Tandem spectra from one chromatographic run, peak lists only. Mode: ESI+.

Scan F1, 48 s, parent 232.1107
94.0661   14,
95.0607   23,
118.0865   18,
123.0457   23,
127.0922   19,
132.1023   21,
135.0831   14,
139.0747   14,
153.1012   19,
170.1235   14,
175.1499   17,
187.1182   31,
188.1210   29,
190.1267   22,
191.0092   18,
199.0978   30,
205.0415   21,
213.1213   21,
215.0357   29,
215.0817   22,
217.0495   20,
232.1085   100

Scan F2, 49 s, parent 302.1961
84.0911   6,
101.9746   7,
102.0746   10,
102.0920   14,
102.1111   6,
103.0983   10,
111.0654   6,
111.0801   7,
123.1427   7,
157.1388   6,
162.0724   9,
175.1285   9,
176.1037   8,
183.1078   9,
184.1721   8,
202.1098   8,
205.0811   6,
207.0594   6,
211.1573   9,
242.0747   7,
284.1278   6,
302.1954   100

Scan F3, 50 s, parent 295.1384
97.0649   16,
99.0437   11,
105.0685   15,
120.0835   13,
121.0380   19,
121.0653   12,
134.0733   13,
139.0886   13,
156.1369   11,
157.0989   29,
206.1234   14,
217.1007   16,
228.1759   15,
229.0973   14,
260.1095   12,
277.1089   13,
277.1341   26,
279.0583   13,
279.0879   12,
279.1239   13,
289.1481   13,
295.1389   100

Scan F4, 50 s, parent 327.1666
110.0708   41,
120.0813   16,
152.0736   24,
156.0374   17,
156.0762   100,
156.1170   16,
166.0813   21,
176.0812   21,
176.0997   17,
181.0709   16,
182.0960   16,
196.0900   20,
221.1376   20,
222.0715   35,
223.1143   19,
264.1228   16,
292.1324   18,
293.1237   18,
310.1210   15,
311.1040   21,
312.1164   18,
327.1694   33

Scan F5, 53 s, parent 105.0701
104.0261   24,
104.0768   23,
105.0366   19,
105.0681   100,
105.0911   19

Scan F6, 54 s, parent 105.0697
105.0400   23,
105.0701   100

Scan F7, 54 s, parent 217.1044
120.0814   22,
128.0030   23,
130.0638   30,
148.0719   36,
152.0630   8,
167.0232   21,
183.1113   34,
184.0902   20,
191.0696   28,
199.0601   27,
199.1051   23,
200.0926   18,
201.0516   22,
201.1148   32,
205.0727   20,
206.0864   30,
207.1255   18,
209.2662   26,
217.1044   100

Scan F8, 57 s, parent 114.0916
113.0641   26,
114.0914   100

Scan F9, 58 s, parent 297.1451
97.0758   10,
101.0617   16,
105.0707   9,
150.1292   15,
159.0647   12,
167.0773   10,
186.0898   13,
193.0956   15,
200.1012   15,
212.1542   11,
224.1123   12,
233.2245   11,
237.1428   15,
258.2599   12,
269.9883   10,
279.0938   10,
279.1370   17,
279.1811   11,
280.1035   12,
280.1381   11,
295.1370   11,
297.1428   100

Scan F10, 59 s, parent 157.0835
97.0975   15,
110.0752   14,
113.0727   13,
129.0395   25,
139.0717   14,
141.0546   12,
141.0900   17,
157.0815   100

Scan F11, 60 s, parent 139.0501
84.9610   22,
97.0700   23,
104.1176   8,
121.0424   34,
122.0426   22,
139.0502   100

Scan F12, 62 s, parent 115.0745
97.0521   36,
115.0765   100

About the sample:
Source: Homo sapiens
Acquired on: maXis
Preparation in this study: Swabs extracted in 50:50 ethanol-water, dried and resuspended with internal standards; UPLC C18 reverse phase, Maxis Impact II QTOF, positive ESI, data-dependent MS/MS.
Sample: method: reverse phase C18, positive ESI, Maxis Impact II; clinical group: healthy; material: skin swab, upper back; time: Week 11
Project: Lululemon clothes study
Repository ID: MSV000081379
